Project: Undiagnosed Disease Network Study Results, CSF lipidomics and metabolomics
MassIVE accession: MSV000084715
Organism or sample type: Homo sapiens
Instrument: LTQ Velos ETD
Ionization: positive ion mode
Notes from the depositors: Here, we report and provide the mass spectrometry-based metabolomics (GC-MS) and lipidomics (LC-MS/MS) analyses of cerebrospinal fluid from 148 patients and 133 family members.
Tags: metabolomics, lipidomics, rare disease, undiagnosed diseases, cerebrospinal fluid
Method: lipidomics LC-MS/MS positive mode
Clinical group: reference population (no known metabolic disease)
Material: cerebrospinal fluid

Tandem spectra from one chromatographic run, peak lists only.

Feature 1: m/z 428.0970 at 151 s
++++, >50%: 315.0312 | +++, 20-50%: 346.0324 | ++, 5-20%: 295.0009 313.1708 353.1945 410.2407 411.2177 | +, <5%: 123.1558 239.0239 255.2487 316.1336 354.2823 396.2790 409.2903

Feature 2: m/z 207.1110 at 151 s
++++, >50%: 132.9734 189.2367 | +++, 20-50%: 121.0744 131.1553 143.0784 165.1629 | ++, 5-20%: 77.0154 147.1163 149.0764 150.1509 160.0683 164.1364 175.1382 179.1372

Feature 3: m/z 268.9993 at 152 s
++++, >50%: 104.9925 | ++, 5-20%: 186.9961 193.1317 | +, <5%: 182.0582 210.0532

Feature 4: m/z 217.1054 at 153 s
++++, >50%: 113.0281 127.0355 153.0812 199.1456 | +++, 20-50%: 176.1221 181.1465 185.1022 189.1621 | ++, 5-20%: 110.9676 118.9506 125.0535 129.0155 135.1004 | +, <5%: 85.1115

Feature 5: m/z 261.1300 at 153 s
++++, >50%: 261.1314 | ++, 5-20%: 183.0423 225.0967 229.0033 | +, <5%: 117.0102 165.0316 165.0639 201.0409 243.0187

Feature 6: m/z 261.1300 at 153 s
++++, >50%: 183.0951 229.0154 | +++, 20-50%: 225.1066 | ++, 5-20%: 243.1881 | +, <5%: 165.1796 197.1844 201.0667 226.1206

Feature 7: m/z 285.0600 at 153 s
++++, >50%: 104.9925 225.0366 | ++, 5-20%: 183.0495 | +, <5%: 110.0324 154.0470 225.0869

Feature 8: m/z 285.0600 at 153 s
++++, >50%: 225.0112 | +++, 20-50%: 104.9752

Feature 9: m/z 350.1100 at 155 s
++++, >50%: 210.0857 237.0177 | ++, 5-20%: 136.0146 163.1553 209.0662 303.3309 304.3178 331.2836 332.2671 | +, <5%: 162.1603 190.9745 192.1679 218.2208 318.1802

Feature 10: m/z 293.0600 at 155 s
++++, >50%: 128.9539 | +++, 20-50%: 197.0581 215.0687 | ++, 5-20%: 97.0050 119.0706 158.0307 167.0472 225.0367 243.0189 | +, <5%: 101.0599 149.0367 165.0320 211.0208

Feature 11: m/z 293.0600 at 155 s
++++, >50%: 215.0426 261.0363 275.0447 | +++, 20-50%: 128.9272 197.0611 | ++, 5-20%: 211.0940 243.1192 | +, <5%: 225.0859 233.1071 235.1220

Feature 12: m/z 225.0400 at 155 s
++++, >50%: 225.0367 | +++, 20-50%: 165.0639 | +, <5%: 121.0376 141.1026 150.0646 155.0434 165.1010 169.0977 179.1124 207.0885

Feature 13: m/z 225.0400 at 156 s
++++, >50%: 165.0354 207.1202 | +++, 20-50%: 208.0683 | ++, 5-20%: 83.0567 149.9918 155.0705 169.1382 179.1495 193.1101 197.1824 206.0953 | +, <5%: 141.1474 181.0471 183.0780

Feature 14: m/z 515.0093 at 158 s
++++, >50%: 186.9960 | +++, 20-50%: 104.9924 268.9994

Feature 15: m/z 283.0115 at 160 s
++++, >50%: 283.0080 | +++, 20-50%: 133.0824 177.1003 | ++, 5-20%: 195.1631 207.0815 208.0457 209.1195 223.1031 251.1694 265.1935 266.1251 | +, <5%: 201.0517 221.0825 225.2036

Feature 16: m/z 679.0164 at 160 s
++++, >50%: 268.9993 | +++, 20-50%: 186.9959 | ++, 5-20%: 104.9923

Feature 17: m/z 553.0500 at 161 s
++++, >50%: 104.9925 186.9960 225.0366 307.0399 | ++, 5-20%: 268.9995

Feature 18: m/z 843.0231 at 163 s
++++, >50%: 678.9410 | +++, 20-50%: 760.9430 | ++, 5-20%: 514.9451 | +, <5%: 597.0190

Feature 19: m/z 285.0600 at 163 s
++++, >50%: 104.9924 225.0365 | +, <5%: 183.0489 203.1749

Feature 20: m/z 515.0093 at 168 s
++++, >50%: 186.9959 | +++, 20-50%: 104.9924 268.9993

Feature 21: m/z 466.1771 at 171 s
++++, >50%: 393.0880 | +++, 20-50%: 128.9540 337.0253 | ++, 5-20%: 340.8816 449.1469 | +, <5%: 198.9564 312.2500 378.2024 380.8756 438.1959

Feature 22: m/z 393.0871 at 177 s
++++, >50%: 337.0299 | ++, 5-20%: 375.2185 | +, <5%: 333.1820 335.1929 349.0768 361.2759 376.2118

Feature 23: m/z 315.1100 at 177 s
++++, >50%: 255.1137 283.1084 | +++, 20-50%: 187.1122 241.0982 255.1592 283.0114 297.1851 | ++, 5-20%: 121.0652 165.0914 183.0631 219.0402 226.1810 269.1907 287.2027

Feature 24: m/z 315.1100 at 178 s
++++, >50%: 283.0909 297.1458 | +++, 20-50%: 187.1618 255.0956 269.1354 | ++, 5-20%: 209.1306 217.1064 256.0553 257.1487 271.1090 273.2061 279.1483 287.2277 298.1606

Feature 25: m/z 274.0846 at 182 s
++++, >50%: 257.0849 | ++, 5-20%: 239.1606 256.2308

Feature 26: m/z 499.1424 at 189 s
++++, >50%: 443.0803 | +++, 20-50%: 387.0174 | ++, 5-20%: 189.0319 198.9930 213.0088 245.0948 499.1426 | +, <5%: 331.0870 387.1509

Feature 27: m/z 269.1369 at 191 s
++++, >50%: 251.1939 | ++, 5-20%: 169.1923 181.1876 183.0772 195.1782 209.1245 223.1890 225.2028 227.2050 233.2321 237.2126 241.1754 | +, <5%: 191.2078 252.2450

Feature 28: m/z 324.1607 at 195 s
++++, >50%: 291.1020 306.1558 307.2208 | +++, 20-50%: 292.2182 | ++, 5-20%: 254.2475 264.1576 265.1182 265.9741 280.2234 282.2370 288.3091 289.1987 294.2136 296.2109

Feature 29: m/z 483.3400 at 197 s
++++, >50%: 385.2709 | +++, 20-50%: 184.1702 483.3460 | +, <5%: 102.0914 285.1815

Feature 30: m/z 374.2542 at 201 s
++++, >50%: 357.2463 | +++, 20-50%: 339.2958 356.1858 | ++, 5-20%: 113.1087 146.1501 169.1288 289.0901 297.1890 314.2912 315.1991 329.2198 332.2619 342.2914 | +, <5%: 302.2065

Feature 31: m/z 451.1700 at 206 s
++++, >50%: 331.1315 387.1946 395.1031 | +++, 20-50%: 377.0928 433.1552 | ++, 5-20%: 165.0317 175.0159 231.0788 321.0298 339.0403 369.1840 | +, <5%: 117.0102 275.0691 313.1211

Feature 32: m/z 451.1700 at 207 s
++++, >50%: 387.1492 395.0427 433.1088 | +, <5%: 331.1787 377.1878 390.9991 394.1675 395.6664

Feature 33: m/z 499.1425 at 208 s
++++, >50%: 443.0800 | +++, 20-50%: 189.0317 245.0946 387.0171 | ++, 5-20%: 198.9928 499.1425 | +, <5%: 361.2358

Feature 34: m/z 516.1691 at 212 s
++++, >50%: 499.2407 | ++, 5-20%: 498.5493 | +, <5%: 401.2766 431.1688 439.4331 443.7522 453.3403 456.1209 457.1534 458.2934 463.2294 481.3196 484.2976

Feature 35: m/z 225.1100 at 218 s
++++, >50%: 54.9268 81.1039 153.0989 | +++, 20-50%: 99.0840 207.1409 | ++, 5-20%: 107.1437 109.0860 111.1018 125.0877 135.1235 165.1581 179.1395 | +, <5%: 123.1343 189.1157

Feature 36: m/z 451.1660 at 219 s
++++, >50%: 395.0896 | +++, 20-50%: 387.2147 433.1815 | +, <5%: 331.0995

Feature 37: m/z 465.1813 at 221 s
++++, >50%: 387.1759 433.1176 | +++, 20-50%: 409.0971 | +, <5%: 331.0907 377.0928 408.2513 433.8703 447.2169

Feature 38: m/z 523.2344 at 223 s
++++, >50%: 465.1646 | +++, 20-50%: 463.1935 505.1183 | ++, 5-20%: 462.5070 464.5389 479.1278 487.0962 491.2314 506.2146 | +, <5%: 393.2711 403.1320 433.2347 435.2446 449.1317

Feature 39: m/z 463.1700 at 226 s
++++, >50%: 407.1034 | +++, 20-50%: 463.1682 | ++, 5-20%: 275.0089 351.0404

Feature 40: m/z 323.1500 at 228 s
++++, >50%: 305.1694 323.1487 | ++, 5-20%: 263.0856 277.1640 306.1559 | +, <5%: 123.1516 169.0868 209.0599 223.1799 235.1567 265.1660 281.2060 287.2371 291.2466

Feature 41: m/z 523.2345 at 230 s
++++, >50%: 465.2533 | +++, 20-50%: 505.2086 | ++, 5-20%: 463.1382 464.5381 491.4818 506.2498 | +, <5%: 263.1890 308.7922 409.0981 423.2668 435.1009 452.9362 479.0705 487.3019

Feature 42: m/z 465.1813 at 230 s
++++, >50%: 387.1897 433.1194 | +++, 20-50%: 409.1148 | +, <5%: 331.1378 377.0857 408.2954 433.7619

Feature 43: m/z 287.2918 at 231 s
++++, >50%: 147.1110 | ++, 5-20%: 104.0800 128.0826 201.0453 202.0285 269.1551 | +, <5%: 148.1016 213.1209 227.1065 229.1535 259.1227

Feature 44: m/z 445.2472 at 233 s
++++, >50%: 427.2733 428.2621 | +++, 20-50%: 385.2009 429.0766 | ++, 5-20%: 271.2855 329.2275 341.1541 347.0898 371.2706 387.1340 389.2063 408.9798 413.2608 436.8283

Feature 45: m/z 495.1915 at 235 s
++++, >50%: 439.1494 | ++, 5-20%: 369.1858 | +, <5%: 313.1531

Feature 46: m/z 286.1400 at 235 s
++++, >50%: 147.0686 201.0187 | ++, 5-20%: 104.0878 128.0987 146.0211 268.1548 269.0757 | +, <5%: 226.2159 227.2564 243.0968 256.1769 258.2652 267.2113

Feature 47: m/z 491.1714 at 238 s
++++, >50%: 449.1163 | +++, 20-50%: 435.0943 | ++, 5-20%: 393.0845 | +, <5%: 449.7664 474.1860

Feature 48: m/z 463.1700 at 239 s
++++, >50%: 407.1034 463.1709 | ++, 5-20%: 275.0090 351.0404

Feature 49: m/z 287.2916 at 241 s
++++, >50%: 147.0707 | ++, 5-20%: 104.1438 128.0474 | +, <5%: 269.2614

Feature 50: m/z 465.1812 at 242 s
++++, >50%: 387.1335 433.1176 | +++, 20-50%: 409.1092 | +, <5%: 331.0901 377.0672 408.2281

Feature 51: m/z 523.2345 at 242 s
++++, >50%: 465.2159 | +++, 20-50%: 506.3058 | ++, 5-20%: 463.2088 | +, <5%: 350.3492 359.2637 425.2346 441.2941 481.3735 487.6604 488.5518 504.5917 507.1033 514.8768

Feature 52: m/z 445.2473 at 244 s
++++, >50%: 427.2698 428.3009 | ++, 5-20%: 428.9704 | +, <5%: 315.1351 385.1658 409.4058 413.2443

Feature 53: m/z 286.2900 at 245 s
++++, >50%: 147.0768 | ++, 5-20%: 104.0881 128.1060 146.1439 | +, <5%: 105.0795 201.0975

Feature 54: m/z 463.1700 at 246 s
++++, >50%: 407.1032 | +++, 20-50%: 463.1663 | ++, 5-20%: 275.0089 351.0403

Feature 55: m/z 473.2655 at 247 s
++++, >50%: 467.4217 | +++, 20-50%: 425.4537 455.3348 | ++, 5-20%: 372.2870 409.2791 415.2552 417.2207 427.4097 456.2965 464.9078 | +, <5%: 352.9972 413.1961 437.2466 461.8607

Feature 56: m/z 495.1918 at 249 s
++++, >50%: 439.1576 | ++, 5-20%: 369.2303

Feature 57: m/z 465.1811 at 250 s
++++, >50%: 387.1906 433.1884 | +++, 20-50%: 409.1329 | +, <5%: 331.1605 377.0766 408.3345

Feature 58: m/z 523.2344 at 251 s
++++, >50%: 465.1596 | ++, 5-20%: 463.0836 506.1624 | +, <5%: 214.9322 337.1239 465.8546 479.3567 505.1743 514.6262

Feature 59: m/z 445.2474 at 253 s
++++, >50%: 427.3510 428.3042 | +++, 20-50%: 347.1519 385.0160 401.2858 429.1126 | ++, 5-20%: 277.0457 357.1876 374.1950 404.0880 410.3566 412.1207 413.1834 421.1089

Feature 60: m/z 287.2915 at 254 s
++++, >50%: 147.0767 | +++, 20-50%: 269.2159 | ++, 5-20%: 128.0777 201.2087 227.1533 245.1626 259.2414 | +, <5%: 177.1264 179.1948 231.2648 241.1810 243.2365 251.1675 270.2149

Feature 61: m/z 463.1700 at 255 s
++++, >50%: 407.1031 | +++, 20-50%: 463.1660 | ++, 5-20%: 275.0088 351.0402

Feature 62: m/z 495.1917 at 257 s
++++, >50%: 439.1181 | +++, 20-50%: 495.1846 | ++, 5-20%: 369.1980 | +, <5%: 439.8218

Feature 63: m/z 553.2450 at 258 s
++++, >50%: 495.1516 | ++, 5-20%: 465.2065 466.2320 493.2690 535.2214 | +, <5%: 495.9444 509.2017 534.3512 544.9022

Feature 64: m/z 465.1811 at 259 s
++++, >50%: 387.2054 433.1913 | +++, 20-50%: 409.1385 | +, <5%: 331.1595 377.0696 408.2776

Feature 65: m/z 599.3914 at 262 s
++++, >50%: 216.0829 298.1819 385.2414 467.3111 599.3838 | +++, 20-50%: 184.1516 302.1937 416.2002 499.2862 | +, <5%: 159.1138 166.2002 202.0636 424.3047 538.4138

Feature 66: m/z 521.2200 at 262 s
++++, >50%: 485.2435 503.2795 | +++, 20-50%: 461.1924 463.1649 489.3374 504.2829 515.5731 | ++, 5-20%: 392.2183 413.9187 421.0747 433.2852 447.3362 465.2262 502.3538

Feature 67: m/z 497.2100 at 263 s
++++, >50%: 245.0947 314.1242 370.1870 371.1898 440.1330 441.1349 | +++, 20-50%: 181.0266 189.0317 195.0424 197.0582 301.1574 313.1208 315.1263 401.2100

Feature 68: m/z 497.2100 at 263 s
++++, >50%: 419.1739 465.1339 | +++, 20-50%: 401.2005 440.1135 441.1096 447.1449 479.1804 | ++, 5-20%: 197.0363 371.2371 439.1782 | +, <5%: 301.0883 370.2425 454.9138 466.2797

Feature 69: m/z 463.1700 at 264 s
++++, >50%: 407.1031 | +++, 20-50%: 463.1661 | ++, 5-20%: 275.0089 351.0403

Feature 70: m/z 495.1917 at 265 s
++++, >50%: 439.1022 | ++, 5-20%: 369.1726

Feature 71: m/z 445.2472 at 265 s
++++, >50%: 427.3038 429.1082 | +++, 20-50%: 335.3416 385.1820 428.1544 | ++, 5-20%: 280.1507 313.1735 352.2381 389.1055 399.2168 403.3947 409.4337 436.8253 438.6962

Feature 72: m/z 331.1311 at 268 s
++++, >50%: 175.0236 275.0291 | +++, 20-50%: 231.0596 | ++, 5-20%: 83.0490 101.0402 181.0193 227.0254 313.2238 | +, <5%: 271.2058 301.1672 303.3168

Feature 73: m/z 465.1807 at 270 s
++++, >50%: 387.1726 433.1263 | +++, 20-50%: 409.1122 | +, <5%: 331.0872 377.1641

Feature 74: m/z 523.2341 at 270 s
++++, >50%: 465.1904 | ++, 5-20%: 462.9321 467.2236 505.1982 | +, <5%: 369.3491 371.3478 391.3679 430.2004 445.3768 483.9284

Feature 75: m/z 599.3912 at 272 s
++++, >50%: 184.1552 298.1939 | +++, 20-50%: 216.0911 385.2739 499.2925 | ++, 5-20%: 302.1875 467.4018 | +, <5%: 159.0882 459.3650 500.3787 581.4141

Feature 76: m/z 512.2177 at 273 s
++++, >50%: 495.2281 | ++, 5-20%: 467.2990 494.2764 | +, <5%: 327.2419 452.2033 454.0852 456.1505 464.0542 466.2065 469.7763 477.2634 503.5070 504.3966 506.1361

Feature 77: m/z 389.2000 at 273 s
++++, >50%: 333.1368 | +++, 20-50%: 332.1346 389.1998 | +, <5%: 177.0198 277.0739 331.1339

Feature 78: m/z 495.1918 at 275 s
++++, >50%: 439.1273 | ++, 5-20%: 369.1846 | +, <5%: 195.0375 440.0545

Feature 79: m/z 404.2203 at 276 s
++++, >50%: 387.2630 | +++, 20-50%: 348.9891 386.3056 | ++, 5-20%: 99.1060 260.1572 330.2601 368.4421 369.2122 383.1066 385.4565 | +, <5%: 133.0318 314.0269 341.3025 362.2611

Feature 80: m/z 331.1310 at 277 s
++++, >50%: 175.0203 275.0733 | +++, 20-50%: 231.0426 | ++, 5-20%: 83.0560 181.0176 227.0227 | +, <5%: 301.2456 313.1779

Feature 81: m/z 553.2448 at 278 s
++++, >50%: 495.1606 | ++, 5-20%: 493.1855 535.4088 544.8619 | +, <5%: 309.0705 365.1930 423.2313 425.3028 474.7595 479.3739 508.8456 517.2487 534.7673 536.1914

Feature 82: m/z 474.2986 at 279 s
++++, >50%: 387.1711 457.2824 | +++, 20-50%: 397.2297 439.2637 456.2992 | ++, 5-20%: 255.1993 411.2183 414.2256 415.2036 417.1709 438.2152 442.3373 455.3972 468.0322

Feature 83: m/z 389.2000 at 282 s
++++, >50%: 333.1365 | +++, 20-50%: 332.1347 389.1996 | +, <5%: 175.0156 176.0192 277.0740 331.1321

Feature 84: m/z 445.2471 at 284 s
++++, >50%: 427.4380 428.3806 | +++, 20-50%: 347.0248 387.2144 395.3512 429.2271 | ++, 5-20%: 175.1764 197.0955 234.7527 249.0820 283.1868 333.0860 345.2000 363.1346

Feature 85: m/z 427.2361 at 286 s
++++, >50%: 315.2784 409.2707 | +++, 20-50%: 185.0434 269.2314 339.2009 367.1602 410.3572 | ++, 5-20%: 203.1114 295.1242 297.2791 369.2162 383.1107 391.2580 395.3807

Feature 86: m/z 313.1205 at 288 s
++++, >50%: 83.0815 257.0851 | +++, 20-50%: 175.0205 | ++, 5-20%: 227.0679 295.2096 | +, <5%: 231.0618 239.1592 253.2897 267.2706 271.1950 281.2678 283.1999

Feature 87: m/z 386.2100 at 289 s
++++, >50%: 369.2280 | ++, 5-20%: 351.2430 354.2857 368.1648 | +, <5%: 226.2357 255.2097 256.2032 300.1002 309.0878 331.1318 341.2371 342.0660 343.1919 345.1373

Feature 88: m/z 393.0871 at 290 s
++++, >50%: 337.0698 | +, <5%: 375.2937

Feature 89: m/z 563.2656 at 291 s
++++, >50%: 546.1195 | +++, 20-50%: 521.1243 | ++, 5-20%: 488.1612 | +, <5%: 520.1404

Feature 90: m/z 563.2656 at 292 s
++++, >50%: 546.1526 | +++, 20-50%: 507.1541 545.2407 | ++, 5-20%: 503.1962 505.2470 521.1252 547.1402 | +, <5%: 433.3380 451.2337 465.2036 475.3786 519.2724 527.1904 531.3821

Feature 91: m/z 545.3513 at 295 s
++++, >50%: 485.1509 489.1583 527.1395 528.1305 | +++, 20-50%: 487.3239 501.1549 503.3323 | ++, 5-20%: 415.2236 423.4248 455.3780 469.3460 474.9637 499.3066 509.2874
